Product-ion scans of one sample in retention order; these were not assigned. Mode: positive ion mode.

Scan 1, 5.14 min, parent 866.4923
mz:96.0825 int:2.0 | mz:111.0489 int:1.5 | mz:147.0450 int:2.9 | mz:176.1137 int:1.6 | mz:190.0866 int:1.5 | mz:233.0838 int:1.5 | mz:271.0594 int:4.0 | mz:272.0705 int:2.7 | mz:296.0912 int:1.8 | mz:298.1309 int:1.5 | mz:364.1531 int:1.8 | mz:412.2052 int:1.6 | mz:414.1904 int:1.6 | mz:439.7084 int:1.5 | mz:863.3890 int:1.7 | mz:864.3414 int:3.4 | mz:864.4833 int:2.8 | mz:866.4909 int:100.0

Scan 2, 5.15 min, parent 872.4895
mz:111.0423 int:38.6 | mz:147.0440 int:41.8 | mz:147.0797 int:23.8 | mz:148.0516 int:23.5 | mz:183.1515 int:20.6 | mz:271.0632 int:49.9 | mz:287.0590 int:20.9 | mz:287.0974 int:23.2 | mz:374.1527 int:23.2 | mz:409.1871 int:22.7 | mz:433.1170 int:27.9 | mz:868.5061 int:93.2 | mz:869.3472 int:23.5 | mz:869.5114 int:100.0 | mz:870.3297 int:23.5 | mz:870.3766 int:27.1 | mz:870.5063 int:33.7 | mz:872.4820 int:40.2

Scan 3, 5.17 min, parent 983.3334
mz:111.0452 int:6.0 | mz:147.0456 int:31.1 | mz:148.0488 int:10.2 | mz:199.0880 int:100.0 | mz:200.0902 int:12.8 | mz:235.1057 int:6.6 | mz:271.0612 int:17.1 | mz:293.1031 int:22.9 | mz:294.1095 int:7.2 | mz:349.1215 int:19.6 | mz:350.1237 int:7.1 | mz:367.1326 int:20.0 | mz:368.1319 int:7.4 | mz:433.1119 int:9.3 | mz:511.1733 int:14.3 | mz:529.1745 int:5.9 | mz:530.1856 int:5.7 | mz:725.2089 int:5.8

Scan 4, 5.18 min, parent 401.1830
mz:112.0859 int:49.9 | mz:160.0777 int:58.8 | mz:194.1222 int:26.5 | mz:197.0716 int:51.1 | mz:212.1062 int:26.5 | mz:214.1229 int:100.0 | mz:224.1059 int:33.0 | mz:228.1044 int:34.9 | mz:246.1082 int:35.6 | mz:256.1467 int:85.3 | mz:257.1289 int:50.8 | mz:258.1160 int:40.0 | mz:273.1698 int:61.4 | mz:283.1103 int:67.0 | mz:299.1513 int:29.0 | mz:300.1375 int:37.2 | mz:317.1689 int:44.7 | mz:401.1814 int:96.2

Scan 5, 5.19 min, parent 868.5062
mz:114.0987 int:2.6 | mz:147.0431 int:5.3 | mz:147.0990 int:2.8 | mz:271.0616 int:6.2 | mz:272.0656 int:2.9 | mz:273.1239 int:2.6 | mz:337.1089 int:2.8 | mz:432.1856 int:3.0 | mz:455.2319 int:3.0 | mz:473.0900 int:2.8 | mz:474.1502 int:2.5 | mz:712.8636 int:2.7 | mz:732.2880 int:2.5 | mz:863.0848 int:2.5 | mz:865.4707 int:3.8 | mz:866.3872 int:3.1 | mz:866.4925 int:15.9 | mz:868.5061 int:100.0

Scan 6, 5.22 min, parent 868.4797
mz:130.0506 int:5.6 | mz:147.0451 int:23.4 | mz:271.0601 int:13.2 | mz:272.0686 int:7.6 | mz:293.1051 int:15.9 | mz:301.1485 int:5.6 | mz:398.3031 int:10.0 | mz:399.3123 int:9.5 | mz:408.1721 int:5.8 | mz:425.1672 int:6.0 | mz:476.1393 int:5.6 | mz:642.2753 int:5.7 | mz:834.2391 int:5.6 | mz:851.3427 int:5.5 | mz:865.4708 int:6.7 | mz:866.3105 int:6.3 | mz:866.4879 int:51.9 | mz:868.4799 int:100.0

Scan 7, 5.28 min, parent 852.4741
mz:147.0449 int:15.8 | mz:177.0709 int:6.2 | mz:208.1065 int:5.8 | mz:231.1021 int:7.2 | mz:235.1093 int:6.8 | mz:271.0623 int:18.8 | mz:272.0699 int:5.9 | mz:283.0613 int:6.2 | mz:293.1036 int:6.2 | mz:299.1089 int:6.0 | mz:397.0971 int:12.8 | mz:406.0909 int:7.0 | mz:435.1209 int:5.9 | mz:544.2631 int:7.4 | mz:646.3221 int:6.9 | mz:782.3393 int:7.3 | mz:836.3048 int:5.8 | mz:852.4752 int:100.0

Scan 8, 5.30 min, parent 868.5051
mz:111.0406 int:1.5 | mz:129.1005 int:1.0 | mz:147.0453 int:2.8 | mz:148.0488 int:1.3 | mz:163.0403 int:1.1 | mz:225.1350 int:1.0 | mz:271.0584 int:1.9 | mz:293.1041 int:1.4 | mz:460.2336 int:1.0 | mz:588.2912 int:1.3 | mz:646.7416 int:1.1 | mz:678.7468 int:1.1 | mz:849.3870 int:1.0 | mz:864.3705 int:1.0 | mz:864.4431 int:1.9 | mz:866.4886 int:11.5 | mz:866.8489 int:1.1 | mz:868.5036 int:100.0

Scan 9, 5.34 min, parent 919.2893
mz:109.0337 int:8.3 | mz:147.0432 int:30.8 | mz:177.0540 int:20.7 | mz:271.0616 int:100.0 | mz:272.0626 int:27.5 | mz:288.1014 int:8.6 | mz:293.1044 int:16.9 | mz:301.0717 int:47.5 | mz:302.0730 int:9.3 | mz:323.1110 int:17.0 | mz:391.1543 int:8.9 | mz:433.1122 int:8.5 | mz:714.2272 int:8.6 | mz:755.2219 int:10.3 | mz:757.2090 int:10.9 | mz:870.4869 int:9.7 | mz:916.4886 int:29.0 | mz:917.4919 int:26.5

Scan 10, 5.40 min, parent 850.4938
mz:111.0435 int:0.6 | mz:147.0447 int:1.0 | mz:183.1211 int:0.7 | mz:209.1391 int:0.6 | mz:269.1154 int:0.6 | mz:271.0605 int:1.6 | mz:301.0639 int:0.6 | mz:328.1860 int:0.6 | mz:401.1371 int:0.7 | mz:453.2007 int:0.7 | mz:528.2350 int:0.6 | mz:572.6786 int:0.7 | mz:614.2416 int:0.6 | mz:637.2244 int:0.6 | mz:683.0317 int:0.6 | mz:848.3054 int:0.8 | mz:848.9227 int:0.6 | mz:850.4930 int:100.0

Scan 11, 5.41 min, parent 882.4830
mz:98.0568 int:2.5 | mz:129.0500 int:2.9 | mz:129.0687 int:2.6 | mz:147.0435 int:3.1 | mz:192.1052 int:2.6 | mz:271.0601 int:23.5 | mz:428.1542 int:2.9 | mz:428.3116 int:4.4 | mz:433.1130 int:5.3 | mz:512.5776 int:3.0 | mz:527.0931 int:2.6 | mz:725.2091 int:2.7 | mz:801.3435 int:3.2 | mz:878.4741 int:5.8 | mz:879.4526 int:6.5 | mz:880.3405 int:3.2 | mz:880.4617 int:6.2 | mz:882.4814 int:100.0

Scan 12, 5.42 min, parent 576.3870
mz:127.0405 int:4.5 | mz:177.0561 int:4.3 | mz:227.1025 int:4.4 | mz:241.1334 int:4.3 | mz:255.1085 int:5.3 | mz:280.1270 int:4.6 | mz:295.1110 int:4.7 | mz:301.1431 int:4.7 | mz:325.1009 int:4.0 | mz:398.3399 int:4.1 | mz:558.3757 int:6.2 | mz:573.2294 int:4.4 | mz:574.2394 int:5.1 | mz:574.2870 int:4.8 | mz:574.3723 int:100.0 | mz:576.3882 int:64.3

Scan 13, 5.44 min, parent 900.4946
mz:111.0427 int:2.7 | mz:147.0433 int:9.4 | mz:159.0869 int:2.4 | mz:163.0366 int:2.7 | mz:271.0605 int:3.0 | mz:287.1262 int:2.3 | mz:293.1060 int:4.2 | mz:411.3034 int:2.7 | mz:715.7089 int:3.8 | mz:854.4899 int:5.7 | mz:855.4950 int:3.5 | mz:856.4611 int:2.5 | mz:879.4792 int:3.1 | mz:887.2595 int:2.5 | mz:896.4932 int:2.9 | mz:897.4947 int:2.4 | mz:898.4865 int:5.9 | mz:900.4927 int:100.0

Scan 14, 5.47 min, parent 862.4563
mz:110.0724 int:10.9 | mz:120.0800 int:13.0 | mz:130.0675 int:18.8 | mz:132.0773 int:11.9 | mz:159.0909 int:12.0 | mz:175.1046 int:12.2 | mz:204.0666 int:12.5 | mz:221.1045 int:37.2 | mz:249.0968 int:29.5 | mz:271.0569 int:21.0 | mz:433.1156 int:18.3 | mz:435.1618 int:38.1 | mz:436.1725 int:24.5 | mz:798.9250 int:11.4 | mz:833.4597 int:11.4 | mz:860.2607 int:11.1 | mz:860.3323 int:11.5 | mz:862.4568 int:100.0

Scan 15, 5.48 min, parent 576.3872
mz:83.0515 int:4.9 | mz:86.0591 int:5.2 | mz:147.0450 int:7.6 | mz:152.1482 int:5.1 | mz:177.0646 int:5.1 | mz:188.0642 int:4.9 | mz:191.0373 int:5.0 | mz:264.1070 int:5.1 | mz:271.0608 int:7.4 | mz:307.1002 int:5.8 | mz:307.1359 int:4.9 | mz:430.1402 int:5.0 | mz:523.1905 int:5.0 | mz:536.7640 int:5.1 | mz:558.3805 int:6.1 | mz:574.2191 int:6.0 | mz:574.3624 int:11.1 | mz:576.3892 int:100.0

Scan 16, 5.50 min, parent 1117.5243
mz:127.0376 int:19.2 | mz:139.1111 int:41.4 | mz:145.0502 int:85.3 | mz:163.0608 int:82.2 | mz:271.0582 int:21.8 | mz:271.2449 int:24.9 | mz:273.1858 int:21.4 | mz:293.1346 int:18.7 | mz:325.1123 int:66.6 | mz:377.1581 int:29.4 | mz:411.2853 int:35.2 | mz:412.2882 int:18.7 | mz:413.2889 int:29.4 | mz:429.2983 int:100.0 | mz:430.2998 int:40.5 | mz:563.2151 int:26.0 | mz:1031.6740 int:20.0 | mz:1083.1003 int:18.3

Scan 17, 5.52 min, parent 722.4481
mz:98.0647 int:8.7 | mz:104.0728 int:14.3 | mz:114.0990 int:8.4 | mz:127.0398 int:12.7 | mz:147.0446 int:7.7 | mz:163.0681 int:15.2 | mz:163.1496 int:8.0 | mz:199.1745 int:20.5 | mz:200.1711 int:7.6 | mz:264.1065 int:8.4 | mz:271.0604 int:45.4 | mz:282.1437 int:7.6 | mz:524.2348 int:8.9 | mz:527.7324 int:7.9 | mz:622.0244 int:13.5 | mz:635.7345 int:8.0 | mz:719.3206 int:8.5 | mz:722.4460 int:100.0

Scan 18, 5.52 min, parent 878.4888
mz:112.0850 int:5.3 | mz:145.0518 int:4.7 | mz:147.0440 int:5.9 | mz:271.0612 int:4.6 | mz:320.1289 int:5.5 | mz:541.1312 int:4.1 | mz:876.4703 int:100.0 | mz:878.4830 int:32.8

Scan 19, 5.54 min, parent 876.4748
mz:86.0570 int:12.1 | mz:86.0998 int:6.4 | mz:108.0434 int:7.9 | mz:111.0568 int:6.4 | mz:159.0925 int:7.2 | mz:271.0594 int:17.3 | mz:293.1060 int:6.5 | mz:293.1248 int:7.2 | mz:445.2065 int:6.8 | mz:495.4549 int:6.7 | mz:563.1687 int:6.7 | mz:592.5665 int:7.7 | mz:686.8356 int:7.9 | mz:718.2546 int:6.6 | mz:831.3737 int:6.6 | mz:870.8159 int:6.6 | mz:873.3795 int:7.9 | mz:876.4742 int:100.0

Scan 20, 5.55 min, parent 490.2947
mz:83.0472 int:18.1 | mz:112.0924 int:32.3 | mz:123.0416 int:18.7 | mz:127.0381 int:28.1 | mz:136.0751 int:18.1 | mz:208.1369 int:24.5 | mz:235.1038 int:22.3 | mz:239.1444 int:21.7 | mz:349.1467 int:20.3 | mz:386.1724 int:23.4 | mz:398.3401 int:100.0 | mz:399.3430 int:56.5 | mz:400.3623 int:17.8 | mz:446.2109 int:22.0 | mz:446.7175 int:25.6 | mz:459.2824 int:19.5 | mz:488.2467 int:19.5 | mz:488.3014 int:21.2

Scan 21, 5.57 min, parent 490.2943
mz:102.0576 int:42.2 | mz:112.0860 int:30.6 | mz:114.1040 int:32.0 | mz:130.1089 int:33.5 | mz:134.0932 int:41.7 | mz:153.1064 int:28.6 | mz:212.0631 int:31.1 | mz:265.0938 int:30.1 | mz:301.1352 int:34.0 | mz:321.1501 int:53.4 | mz:331.1330 int:35.0 | mz:341.1922 int:35.0 | mz:342.1721 int:35.9 | mz:354.1289 int:29.6 | mz:367.2025 int:29.1 | mz:398.3424 int:100.0 | mz:473.2046 int:30.6 | mz:490.2925 int:68.5

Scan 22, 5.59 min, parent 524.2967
mz:85.0287 int:6.5 | mz:97.0276 int:4.8 | mz:109.0253 int:4.2 | mz:115.0400 int:4.4 | mz:127.0403 int:7.3 | mz:129.0567 int:7.0 | mz:145.0478 int:4.9 | mz:147.0623 int:6.5 | mz:398.3411 int:100.0 | mz:399.3445 int:42.7 | mz:400.3477 int:9.0

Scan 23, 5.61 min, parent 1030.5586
mz:105.0347 int:5.9 | mz:130.0647 int:4.3 | mz:147.0444 int:8.7 | mz:187.1741 int:5.2 | mz:220.0829 int:4.4 | mz:258.1250 int:4.8 | mz:260.1511 int:5.1 | mz:271.0594 int:5.6 | mz:293.1011 int:9.7 | mz:327.1291 int:4.8 | mz:372.2019 int:5.1 | mz:393.2005 int:4.4 | mz:492.7239 int:5.7 | mz:640.6173 int:4.4 | mz:841.6509 int:4.7 | mz:1021.3046 int:4.8 | mz:1028.5414 int:6.9 | mz:1030.5580 int:100.0

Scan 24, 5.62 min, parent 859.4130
mz:132.0815 int:9.1 | mz:147.0416 int:9.8 | mz:159.0964 int:12.9 | mz:177.0557 int:13.1 | mz:222.1120 int:44.6 | mz:223.1162 int:12.7 | mz:293.1862 int:15.7 | mz:360.1348 int:8.5 | mz:374.1876 int:8.9 | mz:514.2925 int:19.3 | mz:515.2892 int:10.5 | mz:677.3556 int:62.1 | mz:678.3581 int:44.5 | mz:695.3665 int:61.7 | mz:696.3674 int:21.5 | mz:697.3727 int:12.2 | mz:855.5004 int:11.5 | mz:859.4096 int:100.0

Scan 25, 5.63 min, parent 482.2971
mz:95.0190 int:69.1 | mz:107.0824 int:77.3 | mz:136.0714 int:74.2 | mz:155.0661 int:69.1 | mz:157.0333 int:78.4 | mz:233.0891 int:82.5 | mz:258.1057 int:69.1 | mz:263.1259 int:69.1 | mz:278.1310 int:71.1 | mz:319.1693 int:69.1 | mz:321.2452 int:87.6 | mz:322.2485 int:69.1 | mz:352.1598 int:73.2 | mz:361.1454 int:73.2 | mz:398.3372 int:94.8 | mz:399.1565 int:69.1 | mz:479.2585 int:100.0 | mz:482.2955 int:70.1

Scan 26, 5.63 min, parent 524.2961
mz:127.0359 int:13.0 | mz:129.0539 int:18.0 | mz:145.0508 int:9.9 | mz:147.0443 int:9.5 | mz:147.0636 int:8.8 | mz:149.1327 int:10.5 | mz:159.0957 int:10.0 | mz:199.1421 int:9.0 | mz:213.1615 int:9.3 | mz:255.2072 int:9.6 | mz:271.0617 int:11.4 | mz:318.1364 int:9.1 | mz:383.3338 int:17.5 | mz:398.3418 int:100.0 | mz:399.3438 int:32.6 | mz:400.3476 int:12.1 | mz:445.7420 int:11.0 | mz:522.2927 int:9.1

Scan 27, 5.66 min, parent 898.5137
mz:111.0463 int:7.4 | mz:135.1118 int:7.0 | mz:145.0542 int:8.2 | mz:147.0429 int:12.3 | mz:213.1650 int:7.1 | mz:271.0559 int:11.8 | mz:287.0542 int:20.7 | mz:293.1014 int:13.2 | mz:325.1145 int:9.9 | mz:395.2989 int:8.7 | mz:395.7473 int:9.5 | mz:413.3060 int:8.6 | mz:436.1657 int:6.8 | mz:577.3783 int:7.8 | mz:761.3090 int:8.2 | mz:858.2462 int:6.4 | mz:896.5013 int:6.2 | mz:898.5160 int:100.0

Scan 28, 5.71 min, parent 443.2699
mz:398.3416 int:100.0 | mz:399.3451 int:26.9 | mz:400.3485 int:4.3

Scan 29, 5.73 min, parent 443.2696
mz:85.0282 int:6.9 | mz:129.0535 int:5.1 | mz:398.3408 int:100.0 | mz:399.3436 int:34.3 | mz:400.3474 int:5.4

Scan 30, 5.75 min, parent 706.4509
mz:398.3530 int:0.5 | mz:704.4335 int:3.2 | mz:706.4513 int:100.0

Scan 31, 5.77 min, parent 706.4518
mz:121.0362 int:0.6 | mz:147.0439 int:0.7 | mz:271.0678 int:0.5 | mz:428.1860 int:0.5 | mz:482.2012 int:0.5 | mz:704.1246 int:0.6 | mz:704.4350 int:4.1 | mz:706.4514 int:100.0

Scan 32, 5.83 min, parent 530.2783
mz:97.0344 int:8.2 | mz:109.0286 int:5.2 | mz:111.0414 int:4.1 | mz:127.0387 int:8.2 | mz:129.0164 int:10.7 | mz:145.0464 int:7.5 | mz:147.0265 int:6.9 | mz:175.0248 int:6.8 | mz:189.0422 int:4.6 | mz:273.0543 int:4.7 | mz:337.0704 int:4.1 | mz:398.3421 int:100.0 | mz:398.7914 int:4.1 | mz:399.3444 int:39.1 | mz:400.3443 int:7.7

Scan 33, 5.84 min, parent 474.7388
mz:97.0306 int:5.3 | mz:98.9837 int:25.0 | mz:111.0434 int:6.3 | mz:127.0386 int:8.0 | mz:151.0149 int:9.3 | mz:152.9928 int:6.4 | mz:201.0156 int:7.3 | mz:219.0164 int:5.1 | mz:227.0314 int:13.2 | mz:238.1249 int:4.4 | mz:243.0261 int:9.0 | mz:317.6822 int:4.3 | mz:381.1950 int:6.0 | mz:398.3409 int:100.0 | mz:399.3444 int:32.1 | mz:400.3488 int:7.3

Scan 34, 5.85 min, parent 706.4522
mz:704.4344 int:0.6 | mz:706.4515 int:100.0

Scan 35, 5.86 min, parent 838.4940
mz:159.1258 int:4.2 | mz:169.0840 int:4.0 | mz:187.0735 int:4.3 | mz:261.1013 int:3.4 | mz:271.0584 int:4.9 | mz:272.0637 int:5.4 | mz:309.1630 int:4.0 | mz:371.1286 int:3.2 | mz:476.1081 int:4.0 | mz:604.2892 int:3.8 | mz:672.2275 int:3.6 | mz:678.4463 int:6.3 | mz:692.7319 int:3.6 | mz:692.8314 int:3.4 | mz:739.6205 int:3.4 | mz:836.3431 int:5.4 | mz:836.4756 int:6.8 | mz:838.4918 int:100.0

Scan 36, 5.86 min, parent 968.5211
mz:145.0527 int:3.7 | mz:249.1261 int:2.4 | mz:271.0568 int:3.6 | mz:295.1638 int:2.2 | mz:322.1388 int:2.2 | mz:520.1733 int:2.3 | mz:573.1979 int:2.4 | mz:631.7758 int:2.8 | mz:661.7496 int:2.3 | mz:757.3101 int:2.5 | mz:846.3473 int:2.3 | mz:852.5052 int:2.6 | mz:960.7516 int:2.3 | mz:964.5432 int:3.5 | mz:964.7000 int:2.4 | mz:965.5381 int:2.7 | mz:966.5449 int:6.2 | mz:968.5197 int:100.0

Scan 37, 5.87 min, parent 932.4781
mz:136.0784 int:5.1 | mz:147.0450 int:7.0 | mz:222.0963 int:5.2 | mz:343.0519 int:5.2 | mz:380.3259 int:5.3 | mz:384.0988 int:5.0 | mz:401.1733 int:6.3 | mz:423.2901 int:5.8 | mz:522.1705 int:5.2 | mz:537.3271 int:5.2 | mz:552.2520 int:6.1 | mz:575.2372 int:5.4 | mz:656.7515 int:6.6 | mz:706.4488 int:7.1 | mz:707.4481 int:8.2 | mz:737.1243 int:5.7 | mz:914.4583 int:5.7 | mz:932.4744 int:100.0

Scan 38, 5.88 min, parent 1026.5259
mz:114.0998 int:3.3 | mz:129.0530 int:3.9 | mz:147.0454 int:5.9 | mz:159.0907 int:3.3 | mz:163.0838 int:2.9 | mz:178.0606 int:2.9 | mz:271.0522 int:5.7 | mz:293.1240 int:2.7 | mz:415.3110 int:2.9 | mz:723.4102 int:2.7 | mz:869.4863 int:4.3 | mz:906.5451 int:3.8 | mz:970.3961 int:3.2 | mz:991.3936 int:3.4 | mz:1022.4614 int:3.7 | mz:1024.5229 int:4.7 | mz:1024.6942 int:3.7 | mz:1026.5227 int:100.0

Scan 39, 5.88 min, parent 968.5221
mz:99.0478 int:7.4 | mz:165.0926 int:6.3 | mz:174.0977 int:12.3 | mz:227.0694 int:5.5 | mz:271.0645 int:8.5 | mz:281.2559 int:5.4 | mz:317.2766 int:7.1 | mz:433.1606 int:6.2 | mz:575.0797 int:5.9 | mz:598.2385 int:8.4 | mz:629.9578 int:5.4 | mz:643.2470 int:6.1 | mz:952.1854 int:5.4 | mz:960.3138 int:5.8 | mz:964.5443 int:6.2 | mz:965.5462 int:8.9 | mz:966.5350 int:34.1 | mz:968.5217 int:100.0

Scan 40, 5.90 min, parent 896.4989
mz:83.0480 int:2.1 | mz:117.0553 int:2.4 | mz:187.0924 int:1.8 | mz:187.1278 int:1.8 | mz:253.1942 int:2.2 | mz:263.2130 int:1.9 | mz:318.1399 int:2.4 | mz:346.1336 int:2.6 | mz:428.3166 int:3.7 | mz:429.3247 int:2.7 | mz:538.7750 int:1.9 | mz:546.7610 int:1.9 | mz:738.4902 int:2.3 | mz:868.4846 int:2.1 | mz:892.5082 int:6.1 | mz:893.5041 int:11.1 | mz:894.5125 int:7.2 | mz:896.4999 int:100.0

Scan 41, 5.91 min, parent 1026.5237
mz:107.0536 int:12.1 | mz:120.0778 int:12.3 | mz:132.9972 int:11.5 | mz:145.0490 int:9.8 | mz:169.1215 int:15.9 | mz:247.1037 int:9.8 | mz:257.1018 int:11.5 | mz:271.0593 int:11.9 | mz:356.1298 int:10.3 | mz:397.0974 int:10.9 | mz:397.3326 int:10.2 | mz:462.1761 int:10.0 | mz:561.8484 int:11.7 | mz:851.0213 int:11.5 | mz:869.4793 int:15.1 | mz:961.4722 int:9.6 | mz:964.0264 int:12.8 | mz:1026.5262 int:100.0

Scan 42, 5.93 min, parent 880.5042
mz:121.0283 int:1.6 | mz:129.0525 int:2.4 | mz:136.0768 int:1.8 | mz:159.1182 int:1.6 | mz:178.1265 int:2.9 | mz:410.3075 int:1.8 | mz:428.3165 int:2.2 | mz:429.3076 int:1.8 | mz:663.7454 int:2.1 | mz:706.4312 int:1.6 | mz:716.5186 int:1.7 | mz:719.2142 int:1.6 | mz:809.4255 int:2.1 | mz:839.4196 int:1.7 | mz:874.1637 int:1.7 | mz:877.4235 int:1.7 | mz:878.4910 int:2.7 | mz:880.5035 int:100.0

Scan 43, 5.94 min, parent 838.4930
mz:121.0274 int:0.7 | mz:147.0387 int:0.7 | mz:287.1238 int:0.8 | mz:314.1520 int:0.6 | mz:328.1732 int:0.6 | mz:424.2475 int:0.6 | mz:434.1583 int:0.7 | mz:572.1840 int:0.8 | mz:578.2402 int:0.7 | mz:649.2870 int:0.7 | mz:719.8009 int:0.6 | mz:724.0106 int:0.7 | mz:745.2544 int:0.7 | mz:835.1177 int:0.8 | mz:836.0701 int:0.8 | mz:836.3093 int:0.7 | mz:836.4797 int:0.8 | mz:838.4930 int:100.0

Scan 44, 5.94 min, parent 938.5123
mz:110.0679 int:5.1 | mz:145.0471 int:4.7 | mz:146.0413 int:4.5 | mz:163.0627 int:7.0 | mz:205.1921 int:5.6 | mz:217.1048 int:4.4 | mz:225.1408 int:4.8 | mz:230.1055 int:6.0 | mz:233.1850 int:4.7 | mz:293.1142 int:5.7 | mz:383.3333 int:5.6 | mz:426.3388 int:4.7 | mz:894.5204 int:8.3 | mz:895.5243 int:8.2 | mz:896.5023 int:4.4 | mz:935.5329 int:5.6 | mz:936.5420 int:6.3 | mz:938.5107 int:100.0

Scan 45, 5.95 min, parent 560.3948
mz:83.0498 int:3.9 | mz:96.0451 int:3.7 | mz:111.0443 int:4.1 | mz:122.0643 int:4.2 | mz:158.0865 int:3.6 | mz:206.0861 int:3.6 | mz:212.1095 int:3.7 | mz:222.1050 int:3.8 | mz:224.1008 int:3.8 | mz:226.0872 int:3.8 | mz:262.1776 int:5.0 | mz:273.1273 int:4.6 | mz:297.1585 int:4.4 | mz:398.3448 int:7.6 | mz:512.9514 int:3.9 | mz:537.2088 int:3.9 | mz:558.3748 int:6.6 | mz:560.3922 int:100.0

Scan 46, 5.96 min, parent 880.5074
mz:98.1021 int:1.0 | mz:129.0530 int:1.1 | mz:145.0496 int:1.9 | mz:147.0428 int:1.3 | mz:147.0651 int:2.1 | mz:147.1162 int:1.9 | mz:190.1344 int:1.1 | mz:224.1031 int:1.1 | mz:271.0593 int:1.2 | mz:329.1172 int:1.1 | mz:428.3111 int:1.7 | mz:634.1816 int:1.1 | mz:725.2071 int:1.4 | mz:852.5048 int:2.1 | mz:853.5522 int:1.1 | mz:876.4345 int:1.1 | mz:878.4913 int:2.1 | mz:880.5046 int:100.0

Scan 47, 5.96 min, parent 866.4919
mz:114.1033 int:4.1 | mz:147.0424 int:3.8 | mz:189.0831 int:3.2 | mz:648.7401 int:3.9 | mz:706.4534 int:4.0 | mz:720.4221 int:3.1 | mz:720.6281 int:3.1 | mz:845.0400 int:3.1 | mz:848.5348 int:3.1 | mz:864.5095 int:76.7 | mz:866.4919 int:100.0

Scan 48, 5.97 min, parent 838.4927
mz:147.0433 int:10.4 | mz:173.1414 int:7.4 | mz:194.0753 int:7.0 | mz:217.1166 int:8.4 | mz:218.0795 int:8.1 | mz:235.1670 int:7.9 | mz:288.1923 int:7.7 | mz:297.1768 int:7.4 | mz:299.1904 int:7.8 | mz:342.0875 int:7.8 | mz:493.1122 int:8.1 | mz:499.2197 int:8.2 | mz:516.2577 int:7.8 | mz:580.2790 int:7.0 | mz:627.1609 int:8.5 | mz:785.4059 int:7.7 | mz:821.4197 int:8.8 | mz:838.4962 int:100.0

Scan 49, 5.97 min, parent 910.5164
mz:163.0626 int:11.1 | mz:179.1367 int:14.2 | mz:180.0800 int:13.3 | mz:271.0569 int:14.9 | mz:294.1125 int:11.3 | mz:473.1689 int:12.5 | mz:508.1667 int:10.4 | mz:517.4873 int:10.6 | mz:601.1988 int:12.5 | mz:649.1959 int:12.8 | mz:686.7576 int:10.6 | mz:716.2845 int:10.6 | mz:721.2901 int:10.6 | mz:784.1137 int:10.4 | mz:797.2637 int:13.0 | mz:838.3972 int:10.8 | mz:908.4455 int:12.5 | mz:910.5131 int:100.0

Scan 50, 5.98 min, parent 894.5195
mz:100.0397 int:0.8 | mz:147.0425 int:0.9 | mz:292.1680 int:1.0 | mz:293.1031 int:1.0 | mz:307.1363 int:0.7 | mz:334.1829 int:0.7 | mz:383.3275 int:0.7 | mz:394.7198 int:0.8 | mz:484.1154 int:0.7 | mz:517.7768 int:0.7 | mz:652.0361 int:0.7 | mz:683.3229 int:0.7 | mz:771.6473 int:0.7 | mz:837.3759 int:0.7 | mz:868.0916 int:0.7 | mz:889.7498 int:0.7 | mz:892.4965 int:1.7 | mz:894.5201 int:100.0

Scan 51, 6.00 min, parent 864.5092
mz:114.1012 int:10.6 | mz:120.0843 int:8.5 | mz:147.0415 int:10.1 | mz:204.0957 int:11.6 | mz:248.1102 int:11.2 | mz:289.0976 int:9.5 | mz:336.1121 int:8.5 | mz:357.1662 int:9.8 | mz:493.1298 int:7.9 | mz:519.7196 int:14.1 | mz:588.7298 int:8.8 | mz:636.5673 int:10.6 | mz:743.8873 int:8.3 | mz:778.3450 int:10.4 | mz:779.3050 int:7.7 | mz:851.1954 int:10.0 | mz:862.6268 int:11.1 | mz:864.5081 int:100.0

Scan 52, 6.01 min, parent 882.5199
mz:111.0476 int:3.2 | mz:120.0822 int:3.6 | mz:262.0918 int:3.1 | mz:271.0641 int:7.7 | mz:287.0560 int:2.8 | mz:296.1211 int:3.4 | mz:332.1543 int:3.6 | mz:344.1502 int:3.4 | mz:513.1409 int:3.0 | mz:582.6910 int:3.1 | mz:597.1108 int:2.8 | mz:752.3771 int:2.9 | mz:753.9979 int:2.8 | mz:836.8643 int:2.8 | mz:878.8854 int:2.9 | mz:879.9586 int:3.0 | mz:880.5035 int:28.4 | mz:882.5208 int:100.0

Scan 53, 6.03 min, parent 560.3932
mz:112.0797 int:8.5 | mz:144.0837 int:6.9 | mz:148.0366 int:7.2 | mz:192.0607 int:7.9 | mz:194.0809 int:8.5 | mz:261.0319 int:7.0 | mz:266.1309 int:9.8 | mz:271.1463 int:8.8 | mz:347.2334 int:8.9 | mz:398.3514 int:10.9 | mz:402.2134 int:7.6 | mz:404.2017 int:6.9 | mz:425.2149 int:8.5 | mz:426.6635 int:7.1 | mz:480.6788 int:7.6 | mz:519.5793 int:8.3 | mz:550.9398 int:6.9 | mz:560.3925 int:100.0

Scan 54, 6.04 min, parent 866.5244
mz:111.0486 int:1.1 | mz:138.0151 int:1.1 | mz:141.0473 int:1.5 | mz:172.1148 int:1.1 | mz:221.1018 int:1.2 | mz:263.1003 int:1.2 | mz:271.0505 int:1.3 | mz:328.1838 int:1.2 | mz:359.1232 int:1.3 | mz:365.1051 int:1.2 | mz:385.0854 int:1.1 | mz:620.8436 int:1.1 | mz:811.5997 int:1.2 | mz:847.9737 int:1.1 | mz:863.4734 int:1.4 | mz:864.4935 int:1.8 | mz:864.5307 int:1.3 | mz:866.5244 int:100.0

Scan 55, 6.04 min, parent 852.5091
mz:86.0575 int:2.6 | mz:103.0734 int:2.6 | mz:119.0495 int:2.3 | mz:243.0533 int:2.2 | mz:271.1071 int:2.1 | mz:422.2517 int:2.5 | mz:590.6326 int:2.5 | mz:645.9632 int:2.3 | mz:704.4831 int:2.1 | mz:720.7461 int:2.2 | mz:731.0530 int:2.3 | mz:827.6237 int:2.2 | mz:829.9476 int:2.8 | mz:847.0359 int:2.1 | mz:848.4882 int:2.1 | mz:849.4870 int:4.6 | mz:850.4895 int:51.7 | mz:852.5108 int:100.0

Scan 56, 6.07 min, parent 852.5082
mz:850.4930 int:91.0 | mz:852.5060 int:100.0

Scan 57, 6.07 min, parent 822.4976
mz:86.1017 int:12.0 | mz:98.0568 int:10.2 | mz:144.0287 int:9.2 | mz:204.0664 int:9.6 | mz:327.2477 int:9.2 | mz:385.3349 int:9.0 | mz:417.1782 int:11.5 | mz:435.2403 int:9.8 | mz:480.1879 int:8.8 | mz:552.7143 int:11.1 | mz:604.7825 int:11.3 | mz:661.5035 int:11.5 | mz:682.3148 int:11.5 | mz:688.2642 int:9.8 | mz:713.7377 int:10.5 | mz:740.3802 int:9.2 | mz:811.9955 int:11.3 | mz:822.4977 int:100.0

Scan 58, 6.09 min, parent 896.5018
mz:103.0531 int:2.0 | mz:121.0273 int:1.6 | mz:141.0825 int:1.8 | mz:196.9721 int:1.6 | mz:271.0543 int:2.6 | mz:429.1594 int:2.0 | mz:433.4663 int:1.7 | mz:508.2424 int:2.0 | mz:662.6848 int:1.7 | mz:677.1614 int:1.8 | mz:766.0725 int:2.0 | mz:784.8146 int:1.7 | mz:848.9162 int:1.9 | mz:874.7862 int:1.8 | mz:888.5482 int:2.0 | mz:893.6052 int:1.7 | mz:894.5121 int:11.5 | mz:896.4981 int:100.0

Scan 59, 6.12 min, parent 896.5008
mz:114.1032 int:4.7 | mz:130.0872 int:4.5 | mz:148.0485 int:4.7 | mz:307.1220 int:4.4 | mz:400.1896 int:4.9 | mz:509.3368 int:4.3 | mz:515.7198 int:5.0 | mz:548.7057 int:4.1 | mz:610.2463 int:4.3 | mz:641.6637 int:4.3 | mz:645.7701 int:5.0 | mz:670.2407 int:4.8 | mz:727.3256 int:4.5 | mz:765.7700 int:4.7 | mz:893.3660 int:4.7 | mz:893.8787 int:4.3 | mz:894.5214 int:71.3 | mz:896.5038 int:100.0

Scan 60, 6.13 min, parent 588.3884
mz:107.0864 int:13.6 | mz:111.0421 int:13.2 | mz:131.0710 int:11.7 | mz:135.1159 int:12.3 | mz:136.1154 int:11.3 | mz:147.0486 int:18.7 | mz:204.0615 int:12.3 | mz:205.0796 int:11.0 | mz:226.0605 int:12.3 | mz:304.1500 int:11.3 | mz:326.1212 int:11.3 | mz:398.3399 int:14.2 | mz:399.1760 int:12.7 | mz:446.8902 int:12.1 | mz:485.2224 int:10.8 | mz:529.1948 int:12.3 | mz:585.3522 int:13.2 | mz:588.3885 int:100.0

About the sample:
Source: Solanum tuberosum
MS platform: maXis Impact
Method: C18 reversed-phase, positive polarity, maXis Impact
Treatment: Chips
Strain: All Red
Material: potato tuber
Flesh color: Red
Data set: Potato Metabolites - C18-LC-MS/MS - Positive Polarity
